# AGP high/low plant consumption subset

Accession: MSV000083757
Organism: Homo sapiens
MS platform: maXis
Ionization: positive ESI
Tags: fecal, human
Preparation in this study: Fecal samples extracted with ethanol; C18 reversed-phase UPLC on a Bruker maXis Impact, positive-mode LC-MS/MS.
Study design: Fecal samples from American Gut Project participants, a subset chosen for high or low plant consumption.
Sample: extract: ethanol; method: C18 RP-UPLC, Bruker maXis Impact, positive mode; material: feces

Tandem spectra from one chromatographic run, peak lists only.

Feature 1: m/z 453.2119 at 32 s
mz,intensity
86.1020,1
101.0227,1
111.0435,1
127.0393,1
156.0165,1
164.1039,1
175.0907,1
176.1171,1
192.0764,1
213.1636,1
223.8754,1
232.1112,1
244.0625,1
246.1006,1
256.9876,1
262.1000,1
274.1648,1
298.1717,1
310.0361,1
329.9066,1
337.1591,1
347.1359,1
362.0865,1
362.1886,1
393.2138,2
409.1721,1
412.2198,1
413.1214,1
427.0197,1
437.1938,1
444.9634,1
447.1595,1
450.1381,1
451.2168,17
451.3497,1
453.2111,100

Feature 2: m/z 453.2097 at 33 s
mz,intensity
75.0439,1
125.0152,1
131.0757,1
162.0882,1
170.0920,1
180.0841,1
182.0624,1
182.1023,1
183.9840,1
190.0871,1
203.1783,1
218.0879,1
219.1231,1
221.0975,1
223.1448,2
224.9596,1
238.1238,1
241.0990,1
247.1560,1
252.1342,1
264.1765,1
293.1481,1
332.1088,1
337.0499,1
342.1031,1
346.1382,1
350.1839,1
351.1539,1
392.1834,1
393.2132,2
408.1327,1
434.2359,1
436.2491,1
450.9300,1
451.2142,18
453.2096,100

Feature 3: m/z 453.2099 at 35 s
mz,intensity
94.0677,1
101.1079,1
121.0781,1
148.1119,1
161.0767,1
162.1313,1
179.0005,1
182.0889,1
196.0970,1
203.0231,1
211.0861,1
213.0684,1
228.0555,1
230.0874,1
233.0131,1
236.9954,1
255.0817,1
256.9673,1
261.0103,1
262.1580,1
267.1309,1
275.0989,1
301.0557,1
303.9550,1
306.1748,1
307.1728,1
339.0084,1
349.1769,1
368.9508,2
393.2065,5
394.2140,2
436.1143,1
450.2318,1
450.2526,1
451.2141,24
453.2079,100

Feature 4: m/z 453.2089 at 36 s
mz,intensity
94.0797,1
114.0657,1
116.0698,1
123.0928,1
136.0787,1
153.0226,1
153.1373,1
158.0565,1
167.0763,1
172.0806,1
181.1202,1
182.0839,1
182.1172,1
185.0734,1
212.0668,1
213.1343,1
219.0791,1
243.1413,1
255.1367,1
259.0339,1
267.1247,1
281.1486,1
303.1309,1
331.0815,1
331.1567,1
340.1318,1
355.8219,1
368.1063,1
369.0407,1
376.1663,1
377.0235,1
393.2123,3
394.2190,1
423.1856,1
451.2147,23
453.2113,100

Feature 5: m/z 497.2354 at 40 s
mz,intensity
100.1167,2
123.0223,1
127.9875,2
173.0608,2
187.1435,1
188.0747,2
196.1225,2
196.9894,2
203.1164,2
204.1170,2
205.0983,1
207.0538,2
220.9952,2
249.0979,1
251.0517,1
251.1214,1
259.9841,2
285.0753,1
319.0334,1
323.1444,2
337.0578,1
365.0381,2
404.1156,2
423.0199,1
437.2299,3
437.3074,2
438.2437,2
439.2261,1
445.0052,1
449.1892,1
461.2003,2
473.1372,2
494.2570,2
495.2351,25
495.4209,1
497.2352,100

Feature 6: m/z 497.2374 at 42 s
mz,intensity
126.0889,2
137.0586,1
169.1057,2
175.0659,1
177.1163,1
197.0952,1
216.0152,1
226.0947,1
232.0978,1
243.1517,2
253.1121,1
263.7501,1
264.2072,2
280.9727,2
282.1249,1
302.1143,1
307.0968,1
309.1526,2
321.1998,2
326.1491,1
329.1271,1
336.1861,2
336.7517,2
349.1484,2
353.1489,1
373.9695,2
374.1040,1
401.1809,2
437.2440,3
438.2420,2
450.2070,1
478.2272,2
494.2485,2
495.2378,31
495.5628,1
497.2369,100

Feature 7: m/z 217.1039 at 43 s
mz,intensity
79.0534,8
84.0827,8
89.0611,12
97.0638,10
115.0745,10
117.0736,27
118.9626,6
124.0887,15
129.1022,7
144.0801,51
154.0642,6
155.0695,18
162.0305,9
171.0683,7
172.0948,8
173.0054,8
173.0820,8
177.1096,11
183.0637,12
190.0441,12
193.9883,6
195.9775,10
198.0225,9
217.1043,100

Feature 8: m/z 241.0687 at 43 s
mz,intensity
80.0483,7
81.0702,11
83.0098,8
86.0962,9
94.0631,9
95.0872,7
116.0680,10
118.9203,12
133.0775,10
134.0978,8
157.0816,5
165.0889,7
169.0819,7
170.9147,5
175.0323,9
177.0928,9
179.0602,7
181.0446,40
186.1175,11
194.0263,7
195.1147,6
196.0948,6
197.0768,9
198.1279,5
209.1005,4
219.0318,5
223.0890,5
237.0471,6
239.0968,11
241.0689,100

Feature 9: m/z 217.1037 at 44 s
mz,intensity
89.0223,7
111.0455,17
133.0878,10
134.0702,8
135.0334,8
144.0826,48
150.1215,5
156.1060,7
162.0737,11
165.9922,8
173.0832,39
175.9233,7
194.9405,10
198.1184,10
200.1058,14
214.9318,6
217.1038,100

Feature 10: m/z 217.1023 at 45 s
mz,intensity
75.0297,12
111.0465,7
120.9056,7
124.0331,8
126.0946,11
144.0805,83
148.0585,12
148.9597,6
153.0608,9
153.0909,11
155.0640,11
157.0884,7
159.0444,9
167.0073,9
172.0613,18
173.0771,6
174.0486,15
186.0947,14
187.9205,8
189.0979,6
195.0514,12
204.0028,10
217.1055,100

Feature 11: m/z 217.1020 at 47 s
mz,intensity
83.0871,6
87.0455,5
111.0424,6
115.0564,11
125.9142,8
130.0665,9
132.0832,15
142.0677,7
144.0321,7
144.0806,89
144.1146,7
146.0622,5
158.9961,6
173.0692,6
176.9687,6
180.0733,7
190.0451,8
217.1022,100

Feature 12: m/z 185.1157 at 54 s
mz,intensity
84.0446,11
98.9727,7
105.0673,9
112.9789,12
120.9576,15
126.1059,11
126.9577,20
131.9736,6
138.0900,12
139.0771,7
141.0547,9
143.9632,11
156.1031,4
161.1000,13
163.9404,6
168.1410,8
179.9521,9
179.9751,8
181.9422,13
185.1151,100

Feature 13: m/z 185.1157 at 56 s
mz,intensity
89.0609,4
97.9695,4
98.9697,3
116.9696,5
117.9767,10
118.9398,2
127.0426,4
127.0762,6
128.9544,9
132.9735,6
138.0939,5
139.1172,6
139.9875,3
141.9589,4
156.9614,4
156.9837,5
160.9722,10
161.9703,11
163.9299,3
166.0467,4
166.9824,3
173.0579,6
179.9826,10
181.9563,6
185.1139,100

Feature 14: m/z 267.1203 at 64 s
mz,intensity
79.0524,13
110.0771,14
111.8921,12
120.0816,15
121.0144,10
129.0644,10
131.0703,9
134.0652,13
151.1242,9
159.0296,14
159.1215,16
160.0014,10
172.0703,15
172.9538,17
177.0473,12
192.9770,13
218.0837,12
226.9672,9
232.0147,17
237.0973,13
238.0328,7
238.2363,6
242.0843,12
243.1420,12
248.1225,23
256.0591,14
265.1082,10
265.2518,15
267.1192,100

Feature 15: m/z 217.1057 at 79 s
mz,intensity
102.9492,12
115.9798,15
140.9856,12
173.0824,9
175.9751,9
182.0928,17
185.0766,11
188.9293,9
215.0866,6
217.1021,100

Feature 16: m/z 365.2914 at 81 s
mz,intensity
121.0292,7
125.0716,5
132.0676,5
141.0907,5
143.0852,5
150.0854,5
156.1399,85
161.0587,33
163.9176,7
171.1460,5
175.0887,6
175.1275,7
183.1499,100
184.1513,7
185.0942,6
206.1205,5
217.9902,5
219.0645,5
226.1077,6
228.0981,5
230.8670,6
251.0975,5
271.1292,8
274.1368,5
280.1204,7
305.2202,5
305.2435,5
317.1201,5
337.2006,8
339.2126,5
340.2364,6
345.1499,5
348.1567,5
356.2248,6
363.1672,6
363.2285,6

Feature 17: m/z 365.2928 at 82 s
mz,intensity
100.0829,8
111.1175,8
144.9931,6
146.0978,6
150.0265,5
153.0687,8
156.1399,100
157.1429,6
161.0589,9
165.0752,11
166.1271,6
173.0851,8
179.1188,5
183.1505,74
184.1502,20
220.8831,5
237.1405,6
256.0666,8
256.1325,7
257.0443,5
258.9766,5
265.1521,7
285.0742,5
285.1368,5
290.0609,6
295.0293,7
301.1144,5
302.1247,8
321.2145,6
328.0415,6
329.1593,6
332.2231,7
337.2047,10
345.1431,6
348.1186,6
363.1752,16

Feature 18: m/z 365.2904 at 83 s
mz,intensity
107.0893,5
110.9798,5
111.0489,5
119.0903,4
136.0645,4
149.0246,5
150.0522,4
154.1282,5
155.0840,4
156.1384,92
161.0581,13
162.0605,5
162.0975,4
168.9061,4
176.1025,4
180.1160,4
183.1195,5
183.1502,100
184.1237,4
184.1527,16
193.0563,4
195.9810,4
197.1114,4
203.0871,4
206.0291,4
249.0259,4
270.1292,4
283.1113,4
296.8676,5
307.1469,5
309.1347,4
320.1891,4
337.0267,4
337.2111,8
347.9886,4
363.1867,5

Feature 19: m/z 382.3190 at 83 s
mz,intensity
77.0394,3
145.1060,5
146.0719,4
151.9895,4
156.1385,60
157.1465,5
173.0630,4
175.0678,4
183.1491,100
184.1500,20
196.8545,3
199.1286,19
200.0813,4
200.1336,4
202.0975,5
211.1354,6
213.0940,3
237.1244,3
250.9501,4
279.0866,3
293.2007,9
293.7011,7
303.0565,3
309.0471,4
309.1451,4
318.1762,3
321.2009,3
323.1094,5
326.0683,4
334.1632,4
335.1832,4
346.1424,4
357.2448,4
359.2112,5
362.1107,4
380.1619,4

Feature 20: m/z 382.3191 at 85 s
mz,intensity
108.0424,3
144.8499,4
151.9871,3
156.1414,23
157.1406,10
160.1317,3
165.9493,3
183.1503,100
184.1528,23
187.0005,3
199.1309,16
204.0778,3
211.1026,4
222.1079,3
235.0903,3
241.0522,4
248.1166,7
250.9436,4
270.1047,3
272.8429,5
275.8711,3
288.0211,3
293.1960,8
293.6929,3
321.2048,4
324.1120,3
324.1393,3
325.9472,4
331.2244,5
335.1635,6
336.1985,5
351.0527,3
359.8461,3
368.2256,3
372.6591,5
380.1615,5

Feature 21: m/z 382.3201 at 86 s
mz,intensity
110.0728,5
121.0629,9
127.9881,4
138.0917,4
138.9843,4
143.9892,4
144.0567,4
145.0994,5
146.0014,4
156.1389,33
163.0630,7
165.0911,4
170.0956,4
173.0646,5
181.0906,4
182.8889,6
183.1492,100
184.1543,4
192.0604,5
195.1052,4
199.1299,17
200.2090,4
207.0141,5
213.0900,4
216.1020,5
231.1480,7
236.0515,4
239.1002,4
275.0864,5
311.1920,5
322.1061,4
323.0344,5
333.9442,4
365.1530,5
372.0862,4
380.1791,14

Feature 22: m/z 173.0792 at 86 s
mz,intensity
85.9645,31
97.9936,31
98.0962,24
113.9629,29
130.9684,40
132.9504,12
136.0733,71
145.0751,100
145.9899,24
147.0764,39
147.1484,22
148.9783,32
149.9402,56
150.0139,70

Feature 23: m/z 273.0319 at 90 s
mz,intensity
90.0563,10
91.0534,27
114.9651,7
116.9606,14
121.0614,7
137.0594,9
137.1338,8
157.1072,7
163.0166,10
164.9993,100
165.9999,12
166.9818,8
167.0032,11
178.1195,10
180.9548,11
183.0074,8
184.0188,10
185.0077,9
188.0169,30
190.0157,7
194.0142,14
206.0312,20
206.8938,8
207.9947,10
229.0434,9
232.0041,8
235.1333,7
240.8811,14
247.0358,8
249.9786,10
250.0163,63
253.0482,7
254.2389,11
257.1676,7
268.0222,7
271.0616,8

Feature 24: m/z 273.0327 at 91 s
mz,intensity
91.0551,100
97.0994,5
98.0569,4
132.0854,6
137.0595,11
163.0057,12
164.9997,55
165.0398,12
166.0018,8
166.1508,6
166.9768,21
167.0012,5
167.0742,6
167.9817,5
174.9937,10
176.9967,5
183.0099,15
184.0158,9
186.0201,8
186.0374,7
188.0002,11
198.0663,4
206.0252,16
207.0063,5
211.0424,4
230.2475,5
232.0039,8
233.0642,5
234.9523,5
238.0488,6
247.0249,6
250.0189,19
251.9892,4
254.0785,5
257.0744,5
271.1146,5

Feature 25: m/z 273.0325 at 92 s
mz,intensity
84.0446,5
91.0545,58
116.0048,9
128.1096,5
131.9762,7
152.9622,7
163.0086,8
163.0386,5
165.0012,100
166.0054,6
166.9805,9
167.0073,6
172.9472,10
174.9982,8
176.9965,7
179.1082,10
180.0827,5
183.0115,35
188.0132,9
193.0143,9
196.0749,8
196.9870,6
198.9709,7
204.1104,5
205.1949,5
206.0239,9
208.0206,5
213.8287,5
221.0137,7
226.0182,8
229.0416,5
239.1428,8
248.9608,7
250.0159,60
268.0259,10
269.0449,9

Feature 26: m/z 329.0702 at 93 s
mz,intensity
85.1044,10
89.0595,15
91.0558,100
107.0488,10
136.9076,9
138.0816,17
147.9890,12
163.1575,12
165.0020,31
166.0887,11
168.9282,20
168.9906,10
178.9209,11
180.0083,11
182.0818,9
183.0071,20
196.0730,19
204.9438,13
210.0142,9
211.0542,10
211.9433,10
226.8931,10
227.9644,21
229.0922,13
237.0302,14
240.1322,20
250.9911,10
259.9829,34
260.9896,12
261.1163,11
288.1174,9
309.0151,36
310.0299,33
327.0344,76
327.1476,14
329.0703,40

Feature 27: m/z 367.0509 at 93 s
mz,intensity
91.0539,17
102.9716,7
135.0776,6
141.9615,7
163.0038,7
164.9997,100
166.9800,9
183.0082,15
186.9404,12
189.9970,10
193.0425,8
205.8603,7
206.0268,12
208.9998,9
227.0043,7
227.9640,8
232.0027,8
238.0441,52
241.9704,9
250.0156,52
251.0328,13
259.0730,7
259.9774,16
268.0271,25
287.0887,9
300.0437,27
309.0218,9
310.0320,9
325.0325,14
327.0322,47
328.0330,18
331.1393,6
339.2272,8
365.1460,8
365.1876,12
365.2361,8

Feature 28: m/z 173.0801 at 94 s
mz,intensity
84.9617,13
131.9315,17
131.9998,16
150.0146,45
156.9445,14
173.0807,100

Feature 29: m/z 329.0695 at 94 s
mz,intensity
81.0349,20
91.0564,61
112.0774,11
124.0756,10
133.0845,11
139.0411,10
161.0742,14
164.9974,35
166.0044,19
168.9261,16
169.0024,10
178.0628,11
178.9879,14
179.0823,11
183.0135,14
184.0479,12
186.9339,15
187.0257,13
198.0287,12
201.0682,11
204.9467,19
208.9929,46
209.9466,15
211.0327,12
211.9510,13
229.0413,35
237.0341,15
254.0144,10
257.0648,14
258.9614,10
270.9505,11
277.9865,20
287.0089,11
327.0284,54
327.1435,11
329.0678,100

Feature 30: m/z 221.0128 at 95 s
mz,intensity
84.9579,67
102.9688,85
135.0450,48
151.0066,69
175.0074,31
175.0353,51
187.0291,100
194.0743,33
199.0300,21
211.0239,48

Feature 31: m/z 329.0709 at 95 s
mz,intensity
88.0822,11
91.0542,100
92.0571,8
131.0167,11
149.0307,12
156.1364,17
164.9990,23
166.9837,13
168.0719,9
173.9525,10
178.9744,9
183.0027,12
186.9377,13
187.0245,12
191.9842,9
197.0957,10
208.9867,9
210.0569,9
211.9990,19
212.0532,12
214.9355,10
229.0360,27
241.9671,12
245.0141,9
256.0865,10
259.1034,10
259.9834,15
260.9803,18
289.1634,11
304.0061,9
309.0200,39
311.0583,10
327.0311,89
327.0992,9
327.1769,15
329.0737,78

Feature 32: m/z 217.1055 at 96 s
mz,intensity
92.0410,88
121.1062,79
149.1355,65
151.9403,70
174.9545,100
174.9969,70
175.9978,77

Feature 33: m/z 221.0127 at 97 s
mz,intensity
91.0533,83
139.9648,67
151.0145,73
169.0156,60
175.0077,70
179.0038,58
181.0215,85
193.0187,77
205.0418,95
211.0215,55
215.0505,100
221.0117,65

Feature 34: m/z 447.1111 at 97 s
mz,intensity
91.0549,3
97.0638,4
131.0189,5
135.0413,4
151.0146,4
152.0070,4
158.0420,4
162.0571,6
170.0297,5
187.0262,19
188.0335,4
191.0616,5
193.0159,5
205.0417,7
205.1966,3
211.0271,14
212.0716,4
223.0762,4
229.0395,19
247.0518,9
268.0389,3
271.1683,4
280.0735,4
302.0279,4
311.0584,16
329.0695,100
344.0882,5
345.0375,4
345.0930,4
373.3109,4
374.8709,3
406.0606,3
421.9170,3
445.0548,4
445.1534,6
445.2118,10

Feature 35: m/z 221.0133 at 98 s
mz,intensity
84.9595,14
85.9620,24
91.0556,20
120.0842,18
132.9919,9
171.0456,15
175.0142,24
187.0187,21
193.0159,20
211.0257,100

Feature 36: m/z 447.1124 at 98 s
mz,intensity
83.0691,6
129.0677,5
131.0154,4
136.0782,9
145.0285,5
154.9437,5
161.0164,5
169.0167,7
171.1236,4
175.0158,5
177.1316,6
187.0307,7
189.0202,4
193.0143,4
211.0325,5
213.0266,5
229.0376,63
229.1246,5
230.0408,8
238.1007,4
241.9967,4
247.0464,12
258.1113,5
281.1073,5
311.0580,14
323.1546,5
328.0929,5
329.0219,5
329.0700,100
330.0722,12
332.9903,5
367.1318,6
397.8420,5
428.1504,5
438.2079,7
445.1814,10

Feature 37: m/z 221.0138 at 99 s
mz,intensity
84.9645,50
89.1033,41
120.9815,56
131.0217,67
131.0465,58
133.0238,38
146.0502,52
160.8128,29
169.0158,29
170.0280,38
175.0095,26
203.0904,27
206.0496,50
211.0254,100
216.0570,59
217.0460,47
219.0650,26

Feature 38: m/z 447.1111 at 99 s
mz,intensity
114.1032,6
124.1137,6
133.9950,6
139.0978,7
151.0065,5
169.0199,7
170.0214,7
174.1419,8
176.1257,6
187.0273,15
191.0637,6
207.0577,6
211.0292,7
212.9805,6
215.0553,5
220.0288,6
229.0416,63
243.7560,7
268.9960,6
278.8840,5
300.0934,6
311.0512,13
311.1229,6
312.0613,9
323.1545,10
329.0695,100
330.0667,9
330.1006,6
352.0855,6
371.0851,6
374.1828,6
401.0185,6
407.3328,6
410.0829,6
444.9788,5
445.2580,8

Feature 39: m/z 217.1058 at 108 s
mz,intensity
83.0831,5
106.0658,6
158.0417,8
163.9751,8
217.1045,100

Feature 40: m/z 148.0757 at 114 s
mz,intensity
91.0540,8
114.9714,9
124.0121,6
148.0742,100
